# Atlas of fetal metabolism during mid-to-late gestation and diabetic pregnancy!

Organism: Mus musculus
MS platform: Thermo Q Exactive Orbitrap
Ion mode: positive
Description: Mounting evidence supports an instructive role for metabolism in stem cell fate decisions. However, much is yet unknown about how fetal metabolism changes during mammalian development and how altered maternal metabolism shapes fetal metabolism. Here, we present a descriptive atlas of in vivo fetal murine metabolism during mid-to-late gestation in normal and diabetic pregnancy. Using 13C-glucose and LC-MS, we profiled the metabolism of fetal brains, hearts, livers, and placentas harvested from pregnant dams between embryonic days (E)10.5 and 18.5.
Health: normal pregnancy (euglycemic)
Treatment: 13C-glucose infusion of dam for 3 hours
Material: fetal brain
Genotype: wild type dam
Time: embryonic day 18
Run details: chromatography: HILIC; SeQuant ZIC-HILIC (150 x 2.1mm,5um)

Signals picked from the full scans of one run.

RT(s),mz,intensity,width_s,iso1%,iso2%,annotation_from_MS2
82,590.358,1.5e6,9,-,-,C33H53NO6P+
82,518.338,4.6e5,12,-,-,
85,504.322,2.1e7,15,32,6,
85,654.329,2.5e6,15,35,-,
85,487.295,6.4e5,21,-,-,
85,836.540,4.7e5,21,55,-,
85,672.340,2.9e5,12,-,-,
85,509.278,2.6e5,15,-,-,
88,768.567,2.1e6,18,62,19,
88,804.550,7.1e5,24,45,-,
88,638.335,6.3e5,21,41,-,
88,680.478,4.4e5,18,-,-,
88,282.147,3.5e5,32,-,-,
88,419.314,3.3e5,39,-,-,
88,792.549,2.6e5,26,-,-,
88,904.587,2.5e5,21,-,-,
88,801.549,2.2e5,12,-,-,
91,758.566,4.2e6,26,49,-,
91,782.566,3.0e6,24,43,26,
91,730.535,3.0e6,26,46,-,
91,310.309,2.8e6,26,21,-,
91,806.566,1.8e6,26,50,-,
91,502.314,1.5e6,21,31,-,
91,808.581,1.3e6,24,49,-,
91,282.335,1.1e6,24,-,-,
91,780.551,8.1e5,24,51,-,
91,810.597,7.9e5,26,47,-,PC 38:4; C46H84NO8P [M+H]+
91,756.551,7.3e5,24,42,-,
91,832.581,7.1e5,21,59,-,
91,81.394,6.2e5,24,-,-,
91,282.316,5.1e5,35,-,-,
91,764.519,4.8e5,21,64,-,
91,728.520,4.6e5,24,64,-,
91,834.597,4.2e5,21,45,-,
91,918.574,4.0e5,21,-,-,
91,754.534,3.5e5,26,-,-,
91,452.320,3.5e5,18,-,-,
91,748.524,3.4e5,24,-,-,
91,619.611,3.4e5,23,51,-,
91,384.770,3.3e5,8,-,-,
91,444.330,3.2e5,23,-,-,
91,438.377,3.2e5,21,-,-,
91,485.288,3.1e5,18,-,-,
91,396.309,3.1e5,32,-,-,
91,902.576,3.1e5,21,-,-,
91,482.404,2.8e5,23,-,-,
91,452.393,2.8e5,21,-,-,
91,391.283,2.6e5,26,-,-,
91,81.505,2.5e5,26,-,-,
91,468.189,2.5e5,26,-,-,
91,790.534,2.4e5,32,-,-,
91,778.534,2.3e5,26,-,-,
91,779.538,1.9e5,18,-,-,
93,732.551,1.2e7,26,43,28,
93,760.582,8.3e6,23,46,14,PC 34:1; C42H82NO8P [M+H]+
93,263.236,4.1e6,30,20,6,C18H31O+
93,704.519,3.1e6,23,37,-,PC 30:1; C38H74NO8P [M+H]+
93,706.535,3.1e6,23,48,15,PC 30:0; C38H76NO8P [M+H]+
93,591.580,2.4e6,26,50,-,
93,786.598,1.2e6,23,50,-,
93,593.596,1.0e6,26,44,-,
93,282.243,9.2e5,21,19,-,
93,282.308,8.4e5,18,-,-,
93,282.401,7.8e5,38,25,-,
93,563.512,7.1e5,24,-,-,
93,282.252,6.6e5,32,-,-,
93,678.503,6.5e5,26,50,-,
93,84.508,3.7e5,18,-,-,
93,703.572,3.7e5,27,54,-,
93,408.367,3.7e5,23,-,-,
93,338.340,3.5e5,24,-,-,
93,341.315,3.2e5,26,-,-,
93,72.044,3.1e5,23,-,-,
93,282.658,3.0e5,21,-,-,
93,283.154,3.0e5,29,-,-,
93,766.552,3.0e5,15,-,-,
93,702.503,2.8e5,26,-,-,
93,526.429,2.5e5,21,-,-,
93,210.184,2.5e5,21,-,-,
93,135.116,2.3e5,29,-,-,
93,364.340,2.1e5,23,-,-,
93,283.345,2.0e5,18,-,-,
93,564.195,2.0e5,21,110,-,
93,557.503,2.0e5,26,-,-,
93,199.168,1.9e5,32,-,-,
97,282.278,4.8e8,32,19,2,
97,563.549,2.2e8,24,39,10,C36H71N2O2+
97,280.262,1.3e8,27,20,2,
97,561.533,4.6e7,24,39,-,
97,299.304,2.3e7,32,17,2,C18H39N2O+
97,297.289,1.4e7,27,19,-,
97,284.293,1.4e7,32,20,2,
97,298.273,5.8e6,24,21,-,
97,535.518,3.1e6,24,33,-,
97,559.518,3.1e6,24,40,-,
97,265.251,2.5e6,32,20,-,
97,404.218,9.7e5,24,19,-,
97,70.569,9.1e5,32,-,-,
97,387.191,7.5e5,27,31,-,
97,312.324,6.5e5,30,-,-,
97,323.304,4.9e5,29,-,-,
97,140.885,4.3e5,24,-,-,
97,184.169,4.2e5,32,-,-,
97,466.174,3.5e5,21,-,-,
97,212.200,3.3e5,35,-,-,
97,394.351,3.3e5,21,-,-,
97,589.564,3.3e5,21,-,-,
97,83.085,3.2e5,30,-,-,
97,350.325,2.9e5,29,-,-,
97,226.216,2.4e5,29,-,-,
97,668.462,2.2e5,24,-,-,
97,488.356,2.2e5,29,-,-,
97,400.304,2.2e5,26,-,-,
97,347.289,2.1e5,30,-,-,
97,703.507,2.1e5,21,-,-,
97,84.620,2.1e5,26,-,-,
100,537.533,2.7e7,27,39,7,C34H69N2O2+
100,256.262,2.4e7,30,17,1,
100,296.257,5.0e6,24,19,-,
100,278.247,4.8e6,24,22,-,
100,404.205,3.2e6,24,26,-,C22H30NO6+
100,294.241,2.0e6,27,24,-,
100,509.502,1.8e6,24,34,-,
100,387.178,9.3e5,21,28,-,
100,247.241,8.0e5,29,-,-,
100,245.225,7.5e5,27,18,18,
100,563.585,7.1e5,24,-,-,
100,325.320,4.9e5,32,-,-,
100,198.185,4.9e5,30,-,-,
100,540.552,4.8e5,27,-,-,
100,270.242,4.8e5,21,-,-,
100,523.357,3.9e5,21,-,-,
100,243.182,3.8e5,27,-,-,
100,273.289,3.8e5,24,-,-,
100,219.186,3.7e5,18,-,-,
100,316.319,3.6e5,27,-,-,
100,279.158,3.5e5,32,-,-,
100,301.320,3.0e5,29,-,-,
100,563.727,3.0e5,18,-,-,
100,71.085,2.8e5,32,-,-,
100,304.247,2.6e5,26,-,-,
100,70.065,2.4e5,27,-,-,
100,577.563,2.4e5,21,-,-,
100,240.231,2.2e5,24,-,-,
100,254.247,2.2e5,27,-,-,
100,91.286,2.2e5,38,-,-,
100,436.194,2.0e5,18,-,-,
103,316.283,1.9e6,24,23,-,C18H38NO3+
103,228.231,1.8e6,30,19,-,
103,314.268,1.7e6,21,14,-,
103,511.518,1.2e6,27,39,-,
103,524.369,1.1e6,27,32,-,
103,312.252,1.1e6,27,-,-,
103,200.200,9.7e5,27,-,-,
103,310.236,8.9e5,21,-,-,
103,481.471,7.3e5,21,30,-,
103,400.341,5.0e5,21,-,-,
103,191.163,4.9e5,24,-,-,
103,282.408,4.0e5,41,-,-,
103,482.322,3.9e5,21,-,-,
103,280.137,3.7e5,32,-,-,
103,320.255,3.6e5,21,-,-,
103,308.221,3.4e5,21,-,-,
103,788.611,3.3e5,30,-,-,
103,300.288,2.9e5,27,-,-,
103,419.168,2.8e5,18,-,-,
103,526.291,2.5e5,27,-,-,
103,158.153,2.3e5,15,-,-,
103,326.231,2.2e5,15,-,-,
103,426.356,2.1e5,24,-,-,
106,163.132,4.4e6,18,10,-,
106,180.159,1.5e6,18,-,-,
106,292.226,6.2e5,24,-,-,
106,328.246,4.4e5,18,-,-,
106,142.122,3.4e5,42,-,-,
106,225.148,2.4e5,21,-,-,
106,172.169,2.3e5,18,-,-,
106,480.307,2.0e5,21,-,-,
106,207.158,2.0e5,21,-,-,
108,258.278,7.6e6,21,17,-,
108,496.338,5.7e6,24,28,7,LPC 16:0; C24H50NO7P [M+H]+
108,288.288,1.5e6,27,20,-,
108,227.163,1.4e6,18,-,-,
108,282.229,1.2e6,30,19,-,
108,522.354,1.1e6,24,-,-,
108,186.148,7.0e5,21,-,-,
108,276.231,6.1e5,27,-,-,
108,494.322,4.7e5,21,-,-,
108,292.239,4.4e5,21,-,-,
108,209.153,4.2e5,18,-,-,
108,262.200,3.7e5,12,-,-,
108,212.164,3.6e5,24,-,-,
108,563.412,3.5e5,24,-,-,
108,280.214,3.0e5,27,-,-,
108,330.262,2.9e5,27,-,-,
108,372.309,2.6e5,18,-,-,
108,272.257,2.5e5,21,-,-,
108,109.101,2.3e5,32,-,-,
108,183.101,2.3e5,18,-,-,
108,309.225,2.2e5,15,-,-,
111,230.247,1.6e7,18,14,1,
111,241.190,2.8e6,15,12,-,
111,172.133,2.1e6,21,8,-,
111,264.208,4.1e5,15,-,-,
111,280.316,3.5e5,18,-,-,
111,468.307,3.3e5,21,-,-,
111,388.252,2.3e5,12,-,-,
111,210.148,2.2e5,24,-,-,
111,244.190,2.0e5,18,-,-,
111,155.106,2.0e5,34,-,-,
111,224.163,1.9e5,18,-,-,
114,229.190,9.1e5,12,-,-,
114,152.128,7.8e5,21,-,-,
114,165.112,7.0e5,12,-,-,
114,190.143,7.0e5,15,-,-,
114,300.200,6.7e5,18,-,-,
114,182.138,5.4e5,12,-,-,
114,170.153,4.5e5,18,-,-,
114,344.226,3.4e5,12,-,-,
114,136.104,2.8e5,9,-,-,
114,228.159,2.2e5,21,-,-,
114,188.164,2.1e5,12,-,-,
117,256.174,8.1e5,9,-,-,
117,192.130,5.4e5,19,-,-,
117,88.075,4.4e5,12,-,-,
117,302.195,3.7e5,15,-,-,
117,192.229,3.4e5,9,-,-,
117,215.174,3.4e5,9,-,-,
117,230.139,2.5e5,28,-,-,
117,231.169,2.3e5,12,-,-,
117,282.322,2.3e5,12,-,-,
120,192.159,1.2e8,12,10,-,Triisopropanolamine; C9H21NO3 [M+H]+
120,201.159,3.6e7,9,11,-,
120,184.133,2.8e6,12,-,-,C10H18NO2+
120,174.148,1.9e6,12,11,-,C9H20NO2+
120,256.130,1.8e6,12,-,-,
120,195.122,1.6e6,9,-,-,
120,247.166,1.3e6,15,-,-,
120,223.141,1.2e6,9,-,-,
120,167.106,1.0e6,15,-,-,
120,185.117,9.4e5,15,-,-,
120,118.086,8.0e5,41,-,-,
120,143.106,7.6e5,15,-,-,
120,156.138,7.4e5,12,-,-,
120,239.138,7.4e5,12,-,-,
120,202.143,5.0e5,12,-,-,
120,229.154,4.4e5,12,-,-,
120,193.156,3.1e5,9,-,-,
120,139.111,2.3e5,15,-,-,
120,217.154,2.2e5,15,-,-,
123,114.091,3.3e5,68,-,-,
123,327.336,2.2e5,64,25,-,
126,304.260,1.3e6,52,19,-,
126,104.071,1.2e6,109,-,-,
126,302.244,4.9e5,52,21,-,
126,282.247,3.9e5,33,-,-,
126,342.310,3.6e5,55,21,-,
130,385.341,4.7e5,35,22,-,
130,170.117,4.5e5,54,15,49,
130,313.320,3.6e5,31,20,-,
130,282.156,2.1e5,28,-,-,
133,198.052,2.3e6,22,5,-,C5H13NO5P+
133,181.025,1.2e6,22,-,-,
133,222.052,3.2e5,22,-,-,
136,188.128,6.0e5,54,9,-,
136,208.154,2.0e5,35,-,-,
142,298.095,1.7e6,35,12,4,5'-methylthioadenosine; C11H15N5O3S [M+H]+
149,148.042,3.8e5,45,7,-,C5H10NO2S+
149,246.169,2.0e5,52,-,-,
152,144.982,4.5e5,32,3,46,
155,123.055,6.3e6,26,6,-,
162,153.065,1.2e6,32,8,-,C7H8N2O2 [M+H]+
162,146.027,3.2e5,45,8,12,
165,250.092,2.8e5,32,13,-,
168,234.076,1.3e6,87,7,-,
181,232.154,2.1e6,45,18,-,C11H22NO4+
184,234.160,6.6e5,48,13,10,
187,283.103,2.5e5,42,-,-,
200,242.099,1.5e6,42,10,1,C9H17NNaO5+
204,220.117,1.5e7,52,10,1,pantothenic acid; C9H17NO5 [M+H]+
204,134.027,2.9e5,39,5,-,
204,202.107,2.4e5,58,9,-,
207,268.103,1.6e6,39,12,2,C10H14N5O4+
213,323.180,2.2e5,49,15,-,
213,258.107,2.1e5,42,14,-,
217,245.149,2.1e5,55,11,-,
220,132.065,5.4e5,51,8,7,C5H10NO3+
223,136.061,1.5e6,32,6,-,
223,168.032,3.0e5,32,6,5,
226,141.065,1.5e6,19,7,1,C6H9N2O2+
226,218.138,4.2e5,45,-,-,
233,114.066,5.8e6,35,4,-,
233,166.072,8.4e5,38,7,-,
236,158.117,2.0e6,35,9,-,C8H16NO2+
236,166.028,1.9e5,16,-,-,
239,166.086,2.7e7,22,10,-,C9H11NO2 [M+H]+
239,120.081,3.0e6,22,8,-,C8H10N+
239,241.154,5.8e5,111,14,-,
239,377.172,5.1e5,22,16,5,
239,226.081,4.6e5,32,10,-,
239,229.154,2.6e5,48,11,-,
245,298.113,4.4e5,35,12,-,
252,137.080,8.5e5,26,6,-,
252,154.107,2.8e5,26,-,-,
255,302.123,4.9e5,19,14,-,
258,88.076,1.6e6,16,4,-,
258,240.108,4.1e5,35,-,-,
261,137.045,7.5e6,26,6,-,
261,104.071,1.2e6,57,-,-,
261,262.164,3.0e5,41,14,-,
265,268.139,1.6e6,29,12,-,
265,159.027,6.3e5,35,6,-,
265,112.050,6.0e5,32,4,-,
265,219.097,5.8e5,35,22,22,
265,228.097,5.6e5,32,10,-,
265,343.188,4.0e5,45,11,4,
265,132.085,2.1e5,19,-,-,
268,132.101,2.6e7,38,0,-,
268,144.101,3.5e6,35,8,-,C7H14NO2+
268,133.105,1.9e6,42,6,-,
268,162.075,1.8e6,25,18,15,Glutamic acid gamma methyl ester; C6H11NO4 [M+H]+
268,209.091,1.2e6,25,11,-,
268,217.067,2.8e5,32,7,-,
271,132.119,2.1e5,35,-,-,
274,204.091,2.0e5,25,-,-,
278,204.122,3.5e7,32,14,23,C9H18NO4+
278,121.072,2.2e6,22,4,-,
278,130.050,1.9e5,48,-,-,
281,86.097,9.1e5,42,6,-,
281,204.112,2.4e5,29,-,-,
281,204.154,2.0e5,32,15,24,
284,118.120,2.3e5,22,-,-,
284,118.071,2.2e5,12,-,-,
287,286.096,3.4e5,19,12,-,
287,118.100,2.9e5,22,7,-,
287,211.068,2.6e5,25,-,-,
290,189.086,1.1e6,32,11,11,Aceglutamide; C7H12N2O4 [M+H]+
290,104.071,1.1e6,13,-,-,
290,118.052,2.7e5,25,-,-,
290,118.074,2.0e5,13,12,-,
293,118.086,5.1e7,28,0,-,
293,150.058,2.4e7,28,0,4,Methionine; C5H11NO2S [M+H]+
293,119.089,2.8e6,28,3,-,
293,133.031,1.8e6,25,6,4,
293,151.061,1.5e6,28,2,4,
293,248.148,8.9e5,31,18,28,CAR 4:0;O; C11H21NO5 [M+H]+
293,291.069,5.1e5,22,10,-,
293,361.144,3.3e5,28,16,9,
293,104.053,2.9e5,28,-,-,
293,133.133,2.5e5,19,-,-,
293,307.042,2.3e5,22,17,8,
296,269.087,9.0e5,35,12,2,
296,119.083,1.9e5,31,-,-,
300,227.078,4.3e5,22,13,-,
300,148.060,3.9e5,35,6,25,
303,205.096,8.0e6,29,12,-,C11H13N2O2+
303,188.070,2.8e6,29,12,-,
303,409.185,4.2e5,19,21,-,
303,473.176,3.7e5,22,23,-,
303,146.059,2.2e5,25,-,-,
306,416.183,4.3e5,29,23,-,
309,139.050,1.2e6,25,7,-,
309,157.060,2.5e5,25,-,-,
312,138.054,5.1e6,28,7,2,
312,315.157,3.8e5,41,12,5,
315,201.052,2.3e6,25,5,1,
315,223.033,5.6e5,28,5,-,
315,405.140,3.3e5,22,20,-,
315,434.120,2.2e5,28,15,-,
319,134.117,1.5e6,31,6,-,
319,190.107,2.9e5,305,11,-,
319,194.048,2.0e5,25,9,-,
322,175.071,4.4e5,25,9,7,
322,455.179,2.7e5,22,18,11,
322,222.096,2.3e5,35,8,-,C8H16NO6+
322,224.112,2.2e5,32,11,-,
325,244.092,3.4e6,25,9,1,
325,148.096,1.4e6,25,6,-,C6H14NO3+
325,112.051,8.8e5,29,5,-,
325,487.176,7.2e5,19,19,5,
325,318.130,3.0e5,16,13,-,
328,104.071,1.9e6,51,5,-,
328,127.050,5.1e5,22,5,-,
328,266.073,2.1e5,28,-,-,
331,329.172,3.0e5,22,15,5,
334,282.118,1.0e6,26,12,-,
334,72.081,5.8e5,26,5,-,
334,173.091,3.3e5,26,8,-,
334,373.170,2.2e5,19,17,-,
337,130.086,2.1e7,22,8,1,C6H12NO2+
337,341.172,1.1e6,19,13,4,
337,267.057,2.9e5,29,12,-,
337,84.081,2.5e5,22,-,-,
341,170.092,4.3e6,26,7,-,C7H12N3O2+
344,166.072,2.6e5,32,8,-,
347,70.066,7.6e5,10,-,-,
350,116.084,9.5e5,13,11,-,
350,133.060,6.7e5,29,6,-,
350,116.103,6.0e5,16,8,5,
350,245.148,1.9e5,19,11,-,
